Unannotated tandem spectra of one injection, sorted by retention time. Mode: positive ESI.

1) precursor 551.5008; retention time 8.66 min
57.074[6]
71.088[7]
83.087[6]
95.086[6]
171.103[8]
227.127[8]
239.238[31]
467.371[176]
505.389[240]
509.380[6]
549.766[8]
551.502[999]

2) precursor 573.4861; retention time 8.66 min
239.238[26]
467.370[95]
505.388[121]
551.427[84]
551.502[999]
573.486[668]

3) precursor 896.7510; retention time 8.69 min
277.217[23]
467.373[72]
505.388[28]
551.503[193]
577.520[33]
589.483[219]
605.477[44]
615.498[64]
616.496[20]
721.597[64]
845.723[72]
871.737[78]
878.724[59]
896.747[999]

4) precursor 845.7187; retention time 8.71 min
277.215[69]
513.391[64]
546.423[27]
551.502[221]
561.448[23]
575.501[31]
589.482[546]
604.539[25]
694.596[90]
721.598[23]
775.619[23]
793.634[953]
828.676[107]
845.718[999]

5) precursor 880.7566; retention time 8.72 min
277.216[31]
467.372[14]
507.405[15]
551.503[214]
589.482[356]
617.513[14]
721.595[96]
793.631[49]
827.713[38]
845.618[17]
845.722[265]
862.740[15]
863.728[14]
880.750[999]

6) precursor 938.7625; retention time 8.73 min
467.373[78]
479.373[43]
493.388[88]
505.387[69]
513.377[19]
519.403[20]
539.393[30]
553.408[16]
577.518[210]
845.626[31]
915.707[30]
933.716[145]
935.793[17]
938.762[999]

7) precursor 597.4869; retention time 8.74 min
67.056[8]
145.100[7]
161.131[10]
187.146[8]
241.201[10]
243.211[8]
261.220[13]
317.250[24]
337.276[10]
587.380[7]
587.468[311]
595.471[352]
595.593[11]
597.486[999]

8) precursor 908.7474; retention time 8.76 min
577.520[160]
578.521[67]
579.525[69]
589.483[107]
611.466[69]
615.499[148]
616.501[72]
617.506[90]
747.614[77]
749.620[60]
873.744[172]
891.707[150]
906.771[92]
908.753[999]

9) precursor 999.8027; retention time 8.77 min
603.535[17]
604.536[22]
715.542[13]
797.627[53]
809.624[179]
823.641[54]
857.646[36]
881.649[23]
941.769[15]
948.772[14]
964.768[23]
969.768[373]
982.780[18]
999.797[999]

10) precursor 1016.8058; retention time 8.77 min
603.534[106]
605.548[31]
631.564[15]
681.509[26]
683.524[48]
685.538[14]
893.756[19]
905.754[25]
947.769[63]
965.779[55]
981.771[14]
999.704[17]
999.794[120]
1016.810[999]

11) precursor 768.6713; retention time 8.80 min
383.313[102]
409.332[169]
421.331[240]
423.346[243]
467.339[70]
467.371[368]
495.400[383]
577.518[255]
579.534[252]
601.515[308]
607.559[70]
627.533[135]
720.606[996]
768.664[999]

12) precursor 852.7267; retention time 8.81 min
259.205[18]
261.221[38]
277.215[67]
523.470[386]
545.454[77]
561.449[290]
573.485[79]
589.481[287]
783.684[24]
799.676[72]
801.694[150]
817.688[178]
834.713[180]
852.719[999]

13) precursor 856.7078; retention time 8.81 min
277.216[75]
523.471[576]
545.456[162]
561.448[344]
573.485[162]
589.481[331]
603.530[56]
801.694[114]
817.686[92]
834.713[84]
838.699[64]
839.676[154]
852.715[918]
856.707[999]

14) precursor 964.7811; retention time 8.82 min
491.371[32]
493.387[110]
495.401[26]
503.371[34]
505.387[38]
507.402[25]
539.392[31]
553.407[30]
577.516[39]
579.531[93]
603.532[195]
852.700[31]
856.713[35]
964.778[999]

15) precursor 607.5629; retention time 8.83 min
293.209[11]
294.215[14]
313.271[14]
317.247[24]
351.257[12]
429.372[102]
573.485[999]
589.473[10]
607.563[518]

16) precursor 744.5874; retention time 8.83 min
197.080[61]
265.253[56]
381.300[75]
407.314[25]
409.330[999]
411.345[122]
435.348[99]
437.364[39]
463.384[27]
575.502[177]
603.535[682]
631.567[59]
708.610[449]
727.561[34]

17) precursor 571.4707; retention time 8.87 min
211.202[10]
219.211[13]
237.221[11]
265.251[15]
311.256[15]
317.248[23]
409.332[228]
515.451[16]
549.419[87]
549.487[999]
571.471[738]

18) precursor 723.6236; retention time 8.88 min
59.063[115]
337.283[61]
409.332[116]
467.378[67]
549.485[653]
571.470[869]
571.520[27]
623.414[92]
623.498[953]
687.470[58]
687.509[105]
687.554[999]
687.621[42]
723.627[185]

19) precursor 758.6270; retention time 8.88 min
184.073[430]
411.345[124]
437.361[98]
457.332[95]
549.487[80]
571.472[117]
623.502[116]
625.514[48]
653.545[88]
687.550[144]
723.611[70]
727.582[537]
741.605[87]
758.621[999]

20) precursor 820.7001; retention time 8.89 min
184.074[247]
411.348[106]
457.332[75]
493.386[109]
519.403[218]
521.418[184]
547.437[91]
605.551[92]
653.553[84]
727.581[213]
758.571[999]
758.623[776]
803.673[169]
820.699[593]

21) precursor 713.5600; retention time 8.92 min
252.266[20]
264.269[256]
282.281[50]
605.490[19]
614.623[82]
632.497[84]
632.633[719]
650.519[34]
650.618[20]
650.645[57]
658.647[106]
676.528[24]
676.559[28]
713.569[999]

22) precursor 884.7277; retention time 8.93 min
277.217[78]
537.488[102]
573.487[165]
575.500[158]
585.450[47]
587.467[145]
589.482[141]
611.467[140]
613.483[162]
815.715[30]
831.710[35]
866.733[307]
867.708[683]
884.720[999]

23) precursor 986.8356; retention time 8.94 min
339.290[99]
435.310[116]
437.327[127]
575.503[85]
577.517[217]
601.519[668]
603.536[138]
780.598[107]
898.662[132]
903.744[174]
919.737[130]
936.759[136]
954.769[999]
968.740[219]

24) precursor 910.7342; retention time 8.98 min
277.216[73]
575.504[66]
597.487[39]
599.503[174]
601.518[46]
611.466[49]
613.481[489]
615.497[38]
631.493[31]
770.597[31]
822.629[51]
892.708[131]
893.721[581]
910.723[999]

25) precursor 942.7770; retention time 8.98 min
277.217[25]
599.502[78]
603.536[22]
604.537[26]
613.484[181]
660.526[44]
770.604[22]
822.628[36]
891.744[21]
892.705[74]
893.722[72]
910.720[279]
924.772[261]
942.779[999]

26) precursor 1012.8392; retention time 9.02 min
195.036[23]
601.512[13]
603.538[41]
799.646[27]
811.641[188]
825.663[53]
859.663[15]
895.732[12]
953.789[62]
971.705[28]
971.802[999]
994.760[11]

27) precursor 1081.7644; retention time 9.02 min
195.036[333]
601.522[38]
603.536[99]
627.534[21]
811.647[144]
825.658[48]
860.624[22]
953.791[48]
971.800[999]
994.809[18]
1012.714[260]
1012.782[947]
1063.747[31]
1081.766[366]

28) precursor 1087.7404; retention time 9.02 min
195.036[772]
603.532[45]
799.631[40]
811.640[87]
893.729[29]
952.701[29]
971.717[59]
971.792[688]
1012.754[999]
1063.757[52]
1081.637[27]
1081.779[944]
1081.941[27]
1087.753[850]

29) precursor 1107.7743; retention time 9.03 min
195.036[999]
952.694[19]
971.798[191]
1012.698[37]
1012.758[150]
1012.809[45]
1012.840[42]
1081.786[309]
1081.917[21]
1087.669[21]
1087.754[549]
1087.869[92]
1089.768[121]
1107.780[898]

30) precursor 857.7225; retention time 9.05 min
184.074[34]
463.377[56]
563.502[94]
573.488[37]
575.464[81]
577.518[30]
599.500[37]
601.484[83]
615.496[82]
696.608[54]
760.588[119]
760.635[215]
839.710[83]
857.727[999]

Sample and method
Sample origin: Rattus norvegicus
Preparation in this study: Lipid extraction from supraspinatus muscle.
Material: supraspinatus muscle
Setting: left shoulder
Health: rotator cuff tear
Time: 60 days after surgery
Title: Metabolomics Workbench ST000666 - GNPS - Rat Rotator Cuff Lipidomics
